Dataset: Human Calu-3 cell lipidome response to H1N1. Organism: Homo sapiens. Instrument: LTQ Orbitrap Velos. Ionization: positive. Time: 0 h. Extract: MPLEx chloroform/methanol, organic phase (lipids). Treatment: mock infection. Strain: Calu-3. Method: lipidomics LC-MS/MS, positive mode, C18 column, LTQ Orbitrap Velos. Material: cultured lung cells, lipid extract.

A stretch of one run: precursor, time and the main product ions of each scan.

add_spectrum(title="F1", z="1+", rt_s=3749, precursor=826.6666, ions=[(184.113,999),(618.434,29),(619.686,29),(643.671,60),(646.788,106),(685.234,33),(703.797,38),(767.782,121),(808.846,30),(817.693,85)])

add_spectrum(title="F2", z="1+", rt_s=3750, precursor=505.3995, ions=[(221.211,218),(222.221,160),(253.042,167),(281.145,999),(282.095,320),(283.151,510),(341.024,134),(415.271,329),(417.077,498),(431.140,163)])

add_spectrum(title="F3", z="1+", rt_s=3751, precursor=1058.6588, ions=[(390.019,371),(426.218,368),(777.832,488),(796.897,375),(918.843,352),(999.583,682),(1013.331,354),(1014.477,375),(1020.640,638),(1040.747,999)])

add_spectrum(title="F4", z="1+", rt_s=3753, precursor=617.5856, ions=[(265.301,75),(266.310,56),(279.288,322),(305.287,63),(307.315,402),(335.309,289),(341.422,86),(581.623,71),(599.602,999),(600.564,170)])

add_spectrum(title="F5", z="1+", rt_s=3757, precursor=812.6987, ions=[(184.045,315),(207.937,210),(391.344,35),(605.695,219),(627.748,104),(629.609,90),(714.683,67),(725.542,232),(753.676,999),(794.838,36)])

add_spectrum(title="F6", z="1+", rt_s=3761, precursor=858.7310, ions=[(184.079,506),(576.485,161),(577.789,112),(675.539,362),(735.762,213),(771.669,152),(799.606,184),(815.592,999),(840.558,228),(841.617,154)])

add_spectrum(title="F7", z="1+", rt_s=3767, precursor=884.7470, ions=[(184.014,999),(478.490,121),(701.711,164),(797.659,165),(824.620,257),(825.684,238),(841.683,389),(865.857,141),(867.120,236),(884.754,734)])

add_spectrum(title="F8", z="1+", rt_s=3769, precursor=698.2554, ions=[(149.045,215),(221.084,367),(225.042,285),(239.095,147),(281.051,122),(295.103,134),(299.061,144),(311.294,999),(312.297,824),(313.301,77)])

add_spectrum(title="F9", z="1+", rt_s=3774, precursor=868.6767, ions=[(184.062,888),(306.005,665),(464.381,520),(544.333,433),(745.812,999),(770.925,486),(783.467,485),(808.729,867),(809.692,763),(850.388,919)])

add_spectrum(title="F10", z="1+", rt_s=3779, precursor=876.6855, ions=[(184.033,448),(492.509,456),(493.430,240),(590.546,125),(693.696,688),(735.685,236),(816.854,123),(817.703,999),(833.781,112),(858.852,147)])

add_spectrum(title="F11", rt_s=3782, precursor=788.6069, ions=[(184.045,693),(292.276,227),(503.130,252),(504.745,305),(587.086,238),(664.769,999),(668.590,258),(732.313,398),(757.518,227),(770.379,276)])

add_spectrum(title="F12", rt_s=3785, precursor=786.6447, ions=[(184.016,999),(503.205,242),(601.469,150),(606.482,147),(666.374,103),(688.447,117),(727.669,812),(731.447,154),(767.508,199),(768.953,179)])

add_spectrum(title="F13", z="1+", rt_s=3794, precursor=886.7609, ions=[(184.130,272),(490.556,70),(703.687,143),(799.711,64),(826.693,145),(827.605,587),(828.590,75),(868.600,134),(869.425,86),(886.772,999)])

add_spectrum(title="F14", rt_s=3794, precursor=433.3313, ions=[(98.984,999),(208.953,256),(210.950,332),(212.947,42),(320.919,76),(322.915,50)])

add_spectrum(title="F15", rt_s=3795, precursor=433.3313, ions=[(208.911,73),(210.943,83),(319.062,117),(320.884,999),(322.990,852),(323.905,44),(343.135,59),(372.266,53),(415.453,205),(416.270,44)])

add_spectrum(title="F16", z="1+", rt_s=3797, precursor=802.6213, ions=[(184.010,765),(185.043,93),(185.969,40),(661.670,999),(662.446,37),(759.601,42),(784.833,45)])

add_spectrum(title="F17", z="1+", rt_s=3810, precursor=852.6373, ions=[(184.025,102),(711.700,999),(754.712,21),(793.693,126),(809.692,48)])

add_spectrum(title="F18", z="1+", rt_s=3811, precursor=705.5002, ions=[(184.073,257),(185.077,28),(327.077,303),(453.218,759),(579.359,999),(705.500,647)])

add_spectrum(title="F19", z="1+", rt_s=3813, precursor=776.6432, ions=[(184.085,999),(185.048,243),(186.085,90),(635.530,30),(652.780,50),(767.094,23),(776.639,431)])

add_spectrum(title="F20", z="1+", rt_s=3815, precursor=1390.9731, ions=[(768.791,452),(861.682,457),(1118.894,415),(1330.445,566),(1332.466,359),(1346.914,531),(1361.075,562),(1373.548,999),(1378.259,335),(1382.975,689)])

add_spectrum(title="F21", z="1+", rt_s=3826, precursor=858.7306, ions=[(184.015,370),(675.793,71),(717.702,69),(798.797,81),(799.623,130),(815.668,508),(828.905,63),(839.818,63),(840.873,109),(858.718,999)])

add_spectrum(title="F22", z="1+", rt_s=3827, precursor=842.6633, ions=[(184.029,999),(547.523,197),(561.583,203),(665.612,193),(784.646,409),(785.393,201),(810.705,246),(824.888,221),(825.721,196),(834.877,264)])

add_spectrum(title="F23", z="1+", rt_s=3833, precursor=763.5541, ions=[(146.982,83),(184.073,999),(185.077,248),(186.078,122),(640.601,29),(666.459,51)])

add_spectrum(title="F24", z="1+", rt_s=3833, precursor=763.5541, ions=[(184.053,61),(617.856,238),(618.796,385),(640.649,999),(666.590,110),(705.690,71),(706.751,97),(721.436,51),(745.824,86),(746.863,104)])

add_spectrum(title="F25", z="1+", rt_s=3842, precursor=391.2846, ions=[(113.142,300),(148.966,814),(166.969,193),(261.042,311),(279.129,999),(331.140,43),(347.229,46),(355.338,35),(373.399,163),(374.286,35)])

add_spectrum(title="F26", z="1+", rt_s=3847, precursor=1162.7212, ions=[(388.999,162),(654.780,140),(800.921,144),(878.405,237),(1004.728,159),(1022.729,231),(1037.382,145),(1100.824,148),(1144.828,999),(1145.735,155)])

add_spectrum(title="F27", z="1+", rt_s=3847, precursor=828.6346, ions=[(184.077,999),(575.516,177),(576.427,211),(687.759,373),(741.742,146),(768.414,136),(769.654,456),(810.895,370),(819.271,443),(820.347,188)])

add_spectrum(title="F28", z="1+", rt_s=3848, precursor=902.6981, ions=[(184.015,999),(493.475,58),(592.463,67),(761.873,59),(842.716,170),(843.771,515),(859.723,120),(884.080,115),(885.015,285),(885.804,72)])

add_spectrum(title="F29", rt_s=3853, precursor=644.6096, ions=[(341.156,164),(342.261,342),(343.337,153),(459.269,264),(584.399,113),(586.390,122),(609.574,538),(626.490,564),(627.592,687),(644.617,999)])

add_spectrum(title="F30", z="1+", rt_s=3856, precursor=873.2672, ions=[(184.055,130),(492.461,126),(494.317,76),(599.710,127),(641.961,67),(688.537,78),(813.710,999),(814.695,599),(854.905,99),(855.718,154)])

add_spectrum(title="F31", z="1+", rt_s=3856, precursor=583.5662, ions=[(313.276,195),(523.384,21),(565.595,999),(566.498,46)])

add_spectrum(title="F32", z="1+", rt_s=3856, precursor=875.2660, ions=[(492.451,165),(669.829,65),(690.683,147),(692.755,75),(733.677,531),(734.669,200),(815.705,999),(816.698,457),(831.749,325),(832.686,283)])

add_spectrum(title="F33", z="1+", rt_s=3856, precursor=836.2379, ions=[(149.045,520),(221.084,525),(281.051,292),(299.061,388),(301.059,282),(355.070,480),(356.070,454),(357.067,999),(358.068,296),(359.061,256)])

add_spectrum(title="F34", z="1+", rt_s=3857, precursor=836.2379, ions=[(283.043,212),(355.088,462),(356.075,480),(357.071,999),(358.123,369),(359.084,255),(505.212,183),(776.689,427),(777.729,409),(819.186,184)])

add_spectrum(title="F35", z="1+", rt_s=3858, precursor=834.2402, ions=[(149.045,708),(221.084,705),(225.043,358),(239.095,347),(281.051,456),(285.009,439),(299.061,564),(355.070,999),(356.070,489),(357.067,719)])

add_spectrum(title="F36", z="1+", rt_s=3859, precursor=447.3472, ions=[(85.101,129),(141.072,623),(149.048,34),(289.073,999),(307.188,260),(429.476,34),(430.826,23)])

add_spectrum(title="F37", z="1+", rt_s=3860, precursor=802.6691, ions=[(183.967,999),(185.013,85),(538.293,48),(678.552,45),(691.233,60),(743.695,93),(759.780,92),(784.784,73),(785.455,46),(793.574,75)])

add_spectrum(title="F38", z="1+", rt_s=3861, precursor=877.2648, ions=[(184.033,999),(492.564,151),(694.057,166),(694.770,310),(735.860,326),(736.845,83),(817.612,467),(818.565,333),(833.804,187),(859.828,94)])

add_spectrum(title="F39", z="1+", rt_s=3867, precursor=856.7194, ions=[(184.090,332),(769.790,170),(770.618,136),(798.419,999),(799.432,163),(813.763,234),(828.478,133),(837.974,271),(838.790,325),(854.679,118)])

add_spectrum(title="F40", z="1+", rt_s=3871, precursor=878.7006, ions=[(184.005,273),(597.533,63),(641.532,69),(696.607,366),(738.692,65),(756.733,55),(819.848,122),(820.668,999),(861.666,179),(862.844,61)])

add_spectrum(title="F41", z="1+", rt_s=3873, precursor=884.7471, ions=[(184.060,627),(743.726,100),(797.682,181),(825.641,133),(826.768,117),(841.707,606),(842.732,101),(866.540,542),(867.570,173),(884.746,999)])

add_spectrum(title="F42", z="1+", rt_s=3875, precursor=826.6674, ions=[(183.966,999),(504.443,26),(558.338,28),(560.490,47),(586.551,21),(766.640,33),(767.582,185),(808.838,25)])

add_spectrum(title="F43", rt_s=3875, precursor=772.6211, ions=[(184.005,999),(504.304,55),(508.414,36),(532.478,21),(712.641,25),(713.647,165),(714.482,25)])

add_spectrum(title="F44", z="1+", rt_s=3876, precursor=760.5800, ions=[(184.018,999),(364.178,45),(369.354,63),(392.263,228),(397.448,23),(420.421,24),(448.357,87),(619.630,154),(742.673,71)])

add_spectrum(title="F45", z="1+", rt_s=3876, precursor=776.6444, ions=[(184.136,913),(185.141,319),(330.194,128),(382.284,145),(635.649,147),(650.464,157),(652.668,999),(677.760,124),(711.310,159),(758.933,475)])

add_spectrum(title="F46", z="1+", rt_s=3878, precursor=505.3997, ions=[(325.243,140),(337.265,144),(343.168,126),(395.472,132),(406.343,253),(446.323,245),(463.305,211),(487.518,999),(488.334,199),(497.227,227)])

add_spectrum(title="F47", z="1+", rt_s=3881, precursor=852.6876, ions=[(183.979,394),(528.260,99),(645.720,123),(669.607,102),(711.831,67),(729.455,103),(754.745,79),(792.566,96),(793.669,999),(809.585,81)])

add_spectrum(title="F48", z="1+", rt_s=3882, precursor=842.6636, ions=[(184.118,999),(718.771,592),(719.713,349),(782.098,372),(783.739,341),(812.686,336),(814.248,323),(824.229,640),(825.135,354),(833.358,381)])

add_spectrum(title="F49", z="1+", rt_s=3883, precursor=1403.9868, ions=[(939.054,175),(1217.893,267),(1266.158,196),(1308.572,270),(1343.660,406),(1345.336,195),(1361.240,317),(1373.672,220),(1385.883,502),(1403.994,999)])

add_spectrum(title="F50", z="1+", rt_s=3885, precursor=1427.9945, ions=[(576.521,330),(578.613,325),(824.537,432),(825.498,336),(826.545,299),(850.736,552),(851.733,999),(852.540,742),(853.620,460),(1410.199,604)])

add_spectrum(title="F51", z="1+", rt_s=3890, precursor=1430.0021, ions=[(576.530,516),(653.631,540),(834.701,517),(840.026,495),(852.448,780),(1147.684,489),(1299.828,471),(1369.728,593),(1387.604,999),(1412.075,605)])

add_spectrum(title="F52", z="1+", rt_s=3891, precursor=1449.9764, ions=[(573.589,36),(575.569,305),(601.572,322),(603.691,42),(831.459,44),(847.532,114),(849.511,979),(857.555,42),(875.569,999),(877.643,120)])

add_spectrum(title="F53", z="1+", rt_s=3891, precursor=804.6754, ions=[(183.973,999),(185.006,224),(186.094,51),(621.689,21),(663.594,42),(680.717,51),(709.443,32),(745.371,24),(786.790,89)])

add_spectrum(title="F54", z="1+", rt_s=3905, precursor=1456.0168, ions=[(825.884,523),(851.625,369),(852.735,645),(853.899,999),(881.592,465),(944.797,382),(1394.042,536),(1398.999,564),(1406.979,633),(1438.269,893)])

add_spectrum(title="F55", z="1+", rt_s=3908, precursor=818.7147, ions=[(184.018,999),(184.999,175),(186.073,62),(633.651,276),(677.789,48),(695.551,23),(720.732,33),(759.667,172),(800.741,190),(801.562,38)])

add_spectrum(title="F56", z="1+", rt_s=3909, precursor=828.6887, ions=[(184.005,999),(488.595,21),(573.701,34),(575.811,103),(576.533,155),(687.744,53),(768.712,25),(769.903,27),(810.974,39),(812.121,40)])

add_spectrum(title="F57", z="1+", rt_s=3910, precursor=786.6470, ions=[(184.167,478),(339.262,196),(390.244,187),(392.286,655),(503.201,999),(684.941,212),(727.685,535),(750.855,252),(768.542,765),(769.321,265)])

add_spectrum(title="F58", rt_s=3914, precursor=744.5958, ions=[(183.993,999),(473.426,25),(474.497,25),(504.374,63),(603.574,678),(684.544,83),(685.542,60),(725.867,68),(726.693,153),(727.652,48)])

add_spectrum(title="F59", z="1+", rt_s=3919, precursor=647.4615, ions=[(347.148,50),(385.198,95),(441.305,999),(442.296,116),(535.240,31),(591.513,274),(592.429,82),(628.891,45),(629.691,145),(630.699,39)])

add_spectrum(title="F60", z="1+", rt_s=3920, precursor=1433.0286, ions=[(673.551,234),(703.729,318),(830.610,306),(853.889,245),(1242.563,237),(1245.331,244),(1292.908,382),(1347.651,389),(1415.117,999),(1416.100,268)])

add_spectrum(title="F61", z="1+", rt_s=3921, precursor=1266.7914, ions=[(453.260,249),(935.523,288),(1063.327,312),(1074.218,395),(1204.956,332),(1207.741,290),(1210.105,470),(1223.708,692),(1249.530,999),(1250.183,627)])

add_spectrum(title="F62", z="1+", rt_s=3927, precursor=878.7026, ions=[(184.018,999),(592.569,28),(604.711,23),(695.668,79),(737.808,120),(818.784,25),(819.745,391),(835.655,271),(860.795,29),(878.691,175)])

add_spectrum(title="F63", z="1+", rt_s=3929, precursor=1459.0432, ions=[(601.674,255),(840.415,329),(850.646,314),(869.546,270),(880.727,276),(881.564,364),(894.654,281),(1370.236,352),(1440.625,999),(1441.540,889)])

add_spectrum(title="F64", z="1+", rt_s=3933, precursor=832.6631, ions=[(184.056,858),(355.102,456),(576.657,253),(686.601,601),(690.778,294),(691.749,999),(745.553,447),(772.520,353),(814.737,440),(815.818,343)])

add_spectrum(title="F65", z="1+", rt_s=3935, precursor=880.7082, ions=[(184.115,162),(596.467,51),(697.112,60),(697.817,152),(739.790,42),(821.666,999),(822.817,70),(837.729,47),(862.942,206),(864.235,48)])

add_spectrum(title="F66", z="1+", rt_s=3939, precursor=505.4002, ions=[(341.209,660),(446.292,531),(447.209,845),(461.416,705),(469.656,521),(486.968,749),(487.575,719),(492.503,592),(496.355,999),(497.062,528)])

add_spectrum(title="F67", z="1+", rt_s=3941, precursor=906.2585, ions=[(149.045,589),(184.073,450),(221.084,694),(225.043,449),(281.051,403),(285.009,353),(299.061,472),(341.018,567),(355.070,999),(359.028,886)])

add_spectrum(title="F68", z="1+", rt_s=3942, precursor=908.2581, ions=[(149.045,879),(184.073,482),(221.084,979),(225.043,564),(281.051,489),(299.061,496),(341.018,555),(355.070,999),(357.068,597),(359.029,851)])

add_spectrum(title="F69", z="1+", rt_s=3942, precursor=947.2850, ions=[(304.988,198),(606.689,253),(763.778,733),(862.832,182),(886.868,535),(887.916,553),(903.742,222),(928.931,964),(929.689,999),(930.631,396)])

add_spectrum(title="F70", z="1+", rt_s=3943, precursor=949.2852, ions=[(305.015,219),(464.446,212),(492.434,252),(574.485,225),(888.693,234),(889.671,999),(890.984,282),(930.875,971),(931.776,542),(933.037,199)])

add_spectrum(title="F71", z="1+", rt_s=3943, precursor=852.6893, ions=[(184.025,386),(311.296,107),(669.649,179),(711.710,511),(729.794,184),(754.686,108),(792.424,150),(793.666,999),(809.734,962),(835.502,198)])

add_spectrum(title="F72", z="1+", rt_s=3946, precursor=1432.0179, ions=[(604.602,284),(858.763,232),(859.721,219),(977.878,211),(1002.847,221),(1161.863,324),(1285.022,216),(1359.296,267),(1370.907,406),(1414.117,999)])

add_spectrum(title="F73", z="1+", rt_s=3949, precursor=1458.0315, ions=[(865.720,537),(869.571,580),(879.658,682),(881.559,748),(897.586,444),(1387.280,999),(1398.076,941),(1423.103,478),(1440.177,580),(1440.967,750)])

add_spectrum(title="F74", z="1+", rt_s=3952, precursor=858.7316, ions=[(184.067,999),(558.431,284),(576.065,266),(602.553,400),(793.042,314),(798.799,264),(799.613,264),(800.810,316),(840.044,359),(840.884,491)])

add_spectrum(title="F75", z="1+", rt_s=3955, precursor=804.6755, ions=[(183.986,999),(185.015,317),(186.108,107),(551.601,38),(605.456,31),(745.661,54),(768.713,51),(786.636,69),(787.406,50),(796.147,51)])

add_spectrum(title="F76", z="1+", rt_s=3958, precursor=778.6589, ions=[(184.018,599),(185.055,206),(186.144,78),(392.359,49),(409.423,42),(654.670,999),(655.645,85),(719.575,76),(743.699,126),(760.967,167)])

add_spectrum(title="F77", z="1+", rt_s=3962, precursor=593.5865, ions=[(127.081,271),(169.139,291),(183.214,469),(225.229,275),(239.154,362),(281.280,877),(297.357,565),(309.310,556),(337.362,999),(575.560,699)])

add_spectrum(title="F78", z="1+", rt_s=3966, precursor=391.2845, ions=[(113.139,235),(148.968,844),(167.013,135),(251.119,35),(261.126,271),(279.149,999),(331.216,41),(349.297,22),(373.356,116),(374.199,25)])

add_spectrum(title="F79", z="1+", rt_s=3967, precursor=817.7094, ions=[(184.053,999),(463.317,516),(533.383,245),(565.348,237),(579.464,234),(671.636,210),(693.692,562),(799.767,597),(800.815,256),(801.605,366)])

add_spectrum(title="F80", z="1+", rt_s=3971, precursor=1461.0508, ions=[(824.725,660),(853.674,642),(857.561,793),(858.735,527),(874.510,522),(1375.990,830),(1401.303,690),(1412.488,999),(1442.443,809),(1443.340,727)])

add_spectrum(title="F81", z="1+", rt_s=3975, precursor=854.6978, ions=[(184.038,569),(571.026,189),(713.938,133),(742.665,195),(756.594,146),(795.658,999),(807.140,166),(810.870,144),(826.761,226),(836.767,375)])

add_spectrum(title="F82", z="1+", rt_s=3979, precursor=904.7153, ions=[(184.020,397),(464.493,185),(492.565,281),(520.532,138),(721.648,234),(844.532,199),(845.802,999),(846.782,175),(886.166,187),(887.001,632)])

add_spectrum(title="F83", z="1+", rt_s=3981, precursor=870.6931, ions=[(183.974,999),(464.437,37),(490.417,50),(492.536,100),(810.744,74),(811.720,137),(842.050,191),(852.043,84),(852.798,111),(853.630,40)])

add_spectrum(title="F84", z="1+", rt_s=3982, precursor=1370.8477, ions=[(688.746,472),(811.423,474),(1002.906,715),(1311.900,611),(1313.597,658),(1322.244,547),(1333.970,492),(1335.329,737),(1354.159,999),(1354.951,883)])

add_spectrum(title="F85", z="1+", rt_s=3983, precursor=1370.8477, ions=[(772.127,144),(803.826,160),(1283.537,274),(1299.128,159),(1310.570,247),(1319.744,228),(1334.095,158),(1352.464,999),(1353.328,359),(1356.336,137)])

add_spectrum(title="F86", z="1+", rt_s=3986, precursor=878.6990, ions=[(183.987,999),(592.514,44),(604.645,113),(695.798,46),(737.755,27),(818.662,56),(819.698,498),(820.698,32),(835.670,91),(860.615,38)])

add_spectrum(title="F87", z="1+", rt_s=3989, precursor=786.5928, ions=[(184.022,465),(503.245,999),(505.221,385),(533.316,316),(534.396,866),(645.385,191),(743.606,272),(757.878,169),(768.541,398),(769.145,244)])

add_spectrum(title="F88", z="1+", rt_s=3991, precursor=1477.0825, ions=[(256.957,105),(274.969,999),(278.940,130),(313.366,66),(601.518,381),(602.521,355),(988.877,85),(1262.526,67),(1263.394,112),(1298.110,162)])

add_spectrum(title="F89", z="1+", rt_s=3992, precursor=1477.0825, ions=[(601.667,417),(602.660,223),(855.554,155),(873.556,325),(874.541,234),(875.535,999),(876.545,822),(877.518,173),(899.511,180),(900.588,195)])

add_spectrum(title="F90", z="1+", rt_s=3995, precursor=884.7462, ions=[(183.996,999),(504.342,123),(577.911,135),(602.034,138),(797.601,235),(824.605,361),(825.744,262),(841.735,142),(866.300,266),(867.154,240)])

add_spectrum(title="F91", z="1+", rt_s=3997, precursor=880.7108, ions=[(184.022,369),(185.072,35),(697.626,66),(739.668,46),(782.746,32),(820.799,61),(821.714,999),(822.649,39),(862.217,47),(862.845,122)])

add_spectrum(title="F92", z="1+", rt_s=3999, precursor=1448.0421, ions=[(576.713,428),(601.084,348),(602.575,537),(848.581,823),(853.536,774),(872.553,385),(873.654,999),(875.030,395),(875.735,725),(1431.296,417)])

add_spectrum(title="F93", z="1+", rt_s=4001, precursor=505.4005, ions=[(227.217,139),(253.062,199),(347.350,96),(445.249,351),(446.427,142),(465.866,94),(469.530,105),(473.412,88),(487.437,999),(488.407,243)])

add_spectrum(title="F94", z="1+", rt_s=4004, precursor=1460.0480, ions=[(839.617,381),(853.631,513),(857.495,851),(871.421,447),(897.604,399),(899.745,376),(1123.949,402),(1283.593,377),(1402.094,363),(1442.364,999)])

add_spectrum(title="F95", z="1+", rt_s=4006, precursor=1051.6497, ions=[(939.607,148),(995.657,999),(996.475,32)])

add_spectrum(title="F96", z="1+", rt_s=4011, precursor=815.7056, ions=[(184.126,999),(496.450,187),(565.359,187),(609.971,206),(692.669,256),(693.621,225),(757.561,939),(798.879,997),(799.974,248),(800.925,317)])

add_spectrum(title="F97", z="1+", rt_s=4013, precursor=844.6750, ions=[(184.062,303),(470.542,263),(591.541,435),(593.350,999),(633.433,368),(785.570,991),(789.624,465),(801.689,312),(815.644,448),(827.278,542)])

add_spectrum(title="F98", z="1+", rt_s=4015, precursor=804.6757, ions=[(184.031,999),(184.996,304),(186.098,49),(548.633,25),(681.638,28),(745.411,31),(746.759,54),(768.855,56),(774.919,26),(786.671,66)])

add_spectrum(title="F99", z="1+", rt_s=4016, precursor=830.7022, ions=[(184.004,999),(576.570,147),(578.436,394),(579.271,215),(623.228,124),(787.599,227),(794.322,123),(812.831,210),(813.722,202),(814.343,143)])

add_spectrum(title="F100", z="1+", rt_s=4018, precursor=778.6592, ions=[(184.056,57),(410.470,61),(418.355,65),(589.629,62),(595.558,53),(602.475,57),(654.746,999),(665.561,62),(735.671,78),(760.689,80)])

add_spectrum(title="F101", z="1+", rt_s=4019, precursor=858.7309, ions=[(184.130,742),(572.615,363),(575.293,352),(601.515,340),(602.487,534),(802.698,410),(815.757,376),(822.142,344),(840.237,555),(841.056,999)])

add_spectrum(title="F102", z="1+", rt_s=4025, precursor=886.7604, ions=[(184.034,999),(604.646,113),(745.865,142),(826.563,226),(827.491,237),(828.833,209),(843.793,155),(868.185,340),(868.934,472),(869.722,234)])

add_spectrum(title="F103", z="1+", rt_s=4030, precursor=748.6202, ions=[(184.036,999),(185.050,118),(565.700,73),(566.636,42),(652.329,45),(706.596,53),(717.826,51),(729.805,115),(730.757,96),(731.755,126)])

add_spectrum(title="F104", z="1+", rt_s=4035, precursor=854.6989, ions=[(184.019,999),(184.948,29),(592.570,24),(671.690,21),(769.506,33),(794.788,32),(795.759,322),(796.672,31),(811.716,28),(837.096,67)])

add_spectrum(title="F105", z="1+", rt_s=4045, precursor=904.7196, ions=[(184.021,582),(283.340,300),(309.373,213),(492.390,155),(520.636,155),(721.713,143),(844.656,315),(845.774,999),(861.903,126),(886.723,371)])

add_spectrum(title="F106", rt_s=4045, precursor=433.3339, ions=[(98.984,999),(208.953,115),(210.950,146),(212.946,22)])

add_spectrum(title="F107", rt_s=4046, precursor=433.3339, ions=[(208.971,64),(210.921,89),(289.125,33),(318.880,121),(320.866,999),(321.936,58),(322.881,704),(323.918,43),(415.303,56),(416.270,50)])

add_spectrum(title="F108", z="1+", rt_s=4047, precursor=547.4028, ions=[(153.118,117),(289.076,279),(295.116,999),(309.273,92),(379.134,184),(489.349,163),(503.846,164),(528.608,437),(529.489,781),(541.103,99)])

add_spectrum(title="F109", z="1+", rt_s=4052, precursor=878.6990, ions=[(183.999,726),(255.178,88),(283.235,307),(311.283,185),(604.738,66),(695.690,75),(818.624,173),(819.713,999),(821.064,42),(860.822,63)])

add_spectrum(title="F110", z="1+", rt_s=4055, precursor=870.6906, ions=[(184.011,999),(464.450,121),(492.504,160),(586.742,81),(783.785,82),(811.627,311),(812.917,106),(852.097,231),(852.872,150),(853.889,88)])

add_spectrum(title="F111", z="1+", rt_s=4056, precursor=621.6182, ions=[(155.126,716),(183.228,488),(225.280,460),(309.318,523),(347.420,459),(565.382,999),(590.076,381),(593.386,413),(603.786,583),(604.494,992)])

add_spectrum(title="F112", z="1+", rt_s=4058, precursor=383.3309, ions=[(157.064,90),(163.185,87),(215.206,81),(271.216,58),(287.068,67),(323.160,131),(327.149,999),(328.182,124),(365.390,333),(366.252,349)])

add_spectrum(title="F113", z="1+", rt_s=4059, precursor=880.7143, ions=[(184.054,468),(283.213,106),(311.312,51),(697.686,78),(739.698,241),(820.705,117),(821.695,999),(822.693,54),(837.741,558),(862.917,44)])

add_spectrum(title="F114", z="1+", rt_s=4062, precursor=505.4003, ions=[(253.160,78),(281.022,76),(417.337,182),(445.296,227),(446.109,126),(461.388,122),(463.251,98),(469.100,81),(487.446,999),(488.432,209)])

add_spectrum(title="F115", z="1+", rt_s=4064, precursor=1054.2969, ions=[(281.061,466),(355.110,999),(355.986,431),(429.089,510),(430.181,302),(503.182,191),(504.222,278),(1010.943,145),(1037.182,370),(1038.120,356)])

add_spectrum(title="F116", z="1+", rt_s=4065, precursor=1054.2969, ions=[(280.998,370),(325.008,76),(340.943,282),(355.030,999),(369.185,76),(415.135,62),(429.152,582),(503.119,585),(1036.082,453),(1037.012,263)])

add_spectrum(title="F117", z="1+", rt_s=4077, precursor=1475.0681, ions=[(854.514,577),(855.615,412),(871.662,469),(872.462,401),(875.512,759),(876.520,357),(881.605,333),(882.664,461),(899.567,999),(1456.299,360)])

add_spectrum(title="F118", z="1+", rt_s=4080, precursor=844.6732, ions=[(183.979,953),(464.408,388),(559.621,221),(560.601,228),(562.209,256),(593.420,602),(784.368,189),(785.763,999),(826.672,398),(827.894,461)])
